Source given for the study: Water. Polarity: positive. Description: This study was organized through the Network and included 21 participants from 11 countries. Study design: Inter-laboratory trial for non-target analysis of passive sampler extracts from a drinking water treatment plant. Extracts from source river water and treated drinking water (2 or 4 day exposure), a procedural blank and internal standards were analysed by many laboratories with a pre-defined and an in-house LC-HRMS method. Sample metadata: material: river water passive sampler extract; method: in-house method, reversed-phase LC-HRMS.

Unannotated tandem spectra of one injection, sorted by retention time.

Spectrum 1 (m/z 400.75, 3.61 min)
peak_mz    INTENSITY
355.0033   999
331.0363   159
331.0439   156
355.9986   156
269.0016   145
269.0062   134
311.0062   123
373.0121   116
356.0065   111
287.0521   97
373.0203   90
311.0186   84
225.0599   80
356.0171   77
269.0407   73
359.0140   73
357.0297   72
373.0013   70
225.0557   69
269.0108   67
295.0346   55
267.0250   53

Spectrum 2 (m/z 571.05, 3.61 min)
peak_mz    INTENSITY
317.0541   999
331.0414   430
315.0649   183
559.0487   168
318.0698   110
258.0312   106
293.0966   99
58.0665    83
287.0521   75
316.0699   70
332.0536   67
287.0426   58
160.0590   58
214.0379   54

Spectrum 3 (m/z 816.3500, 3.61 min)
peak_mz    INTENSITY
647.0871   999
648.0910   194
687.0258   108
347.0206   91
331.0490   89
349.0215   82
663.0695   78
649.0921   69
655.0754   52
633.1035   49
685.0291   45
661.0682   42
339.0356   40
351.0072   38
287.0640   37
688.0197   36
665.0737   34
701.0206   33
665.0592   33
716.9787   33

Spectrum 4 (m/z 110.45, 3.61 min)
peak_mz    INTENSITY
58.0644    999
56.0485    338
59.0711    302
74.0589    101
74.0565    79
84.9571    74
84.9597    74
55.9330    70
56.9402    65
72.9360    61
56.9624    53
56.9423    52
60.0418    49
56.9646    41
68.9806    40
70.0645    38
57.9339    34
86.0606    33
60.9854    32
80.0495    31
77.0362    31

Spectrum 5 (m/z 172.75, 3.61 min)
peak_mz    INTENSITY
56.0485    999
86.0593    321
132.0636   281
102.0524   209
74.0589    172
114.0537   161
60.0429    122
88.0371    82
70.0645    82
135.0309   49
56.9635    49
160.0608   46
97.0742    44
160.0573   41
129.0638   36
58.0269    32
58.0633    30

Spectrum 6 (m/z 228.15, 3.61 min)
peak_mz    INTENSITY
132.0636   999
56.0485    679
102.0538   624
160.0590   575
86.0593    202
114.0552   174
74.0589    138
88.0371    100
189.0856   75
60.0429    67
116.0701   59
133.0673   46
188.0792   32
133.0625   31
58.0644    31

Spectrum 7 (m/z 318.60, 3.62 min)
peak_mz    INTENSITY
213.0450   999
317.0566   852
271.0501   587
315.0798   564
169.0538   119
243.0554   89
299.0463   89
272.0519   58
243.0597   57
231.0534   57
316.0799   52
231.0576   49
214.0482   44
289.0583   41
272.0565   40
182.0425   37
289.0631   31

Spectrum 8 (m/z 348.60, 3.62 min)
peak_mz    INTENSITY
207.0429   999
225.0515   893
269.0453   891
113.1051   819
287.0521   655
287.0569   589
112.0966   587
215.0331   573
163.0515   570
181.0645   536
163.0551   522
269.0499   514
225.0473   466
251.0275   456
303.0240   441
181.0607   440
331.0439   433
215.0455   391
302.0155   363
113.1096   357
305.0264   349
128.0022   344

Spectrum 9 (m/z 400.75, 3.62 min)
peak_mz    INTENSITY
355.0033   999
331.0414   209
268.9993   178
287.0545   133
373.0095   132
311.0161   98
356.0038   98
385.0296   75
356.0171   68
269.0407   67
160.0590   63
357.0324   59
207.0408   58
225.0536   54
357.0005   51
332.0434   48
241.0045   48
358.9928   48
339.0175   46
295.0346   44
326.9797   44
266.9906   43

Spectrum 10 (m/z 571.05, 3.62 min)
peak_mz    INTENSITY
317.0541   999
317.0591   891
331.0414   487
315.0699   223
315.0649   171
559.0454   114
318.0548   111
559.0653   101
318.0598   97
287.0521   93
559.0587   91
258.0244   79
559.0720   77
293.1087   76
293.0966   74
332.0409   73
160.0555   70
318.0673   58
332.0511   56
560.0583   52
559.0321   49
316.0624   48

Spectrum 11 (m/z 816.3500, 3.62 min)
peak_mz    INTENSITY
647.0978   999
648.1017   216
331.0439   125
347.0180   97
663.0731   96
687.0184   94
655.0826   73
633.1106   61
665.0665   59
349.0163   58
649.0850   52
685.0438   50
293.1039   47
649.1028   45
661.0718   40
669.0659   39
287.0521   38
671.0573   37
351.0098   34
716.9711   34
676.0490   33
701.0132   32

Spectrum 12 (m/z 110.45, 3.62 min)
peak_mz    INTENSITY
58.0643    999
56.0485    464
59.0721    280
74.0588    123
56.9412    80
55.9319    59
84.9570    58
60.0429    56
55.9340    51
60.0450    49
72.9359    48
56.9444    47
72.0800    43
84.9596    42
60.9853    42
72.9383    38
68.9805    37
55.9361    37
80.0481    35
56.9634    33
86.0605    33
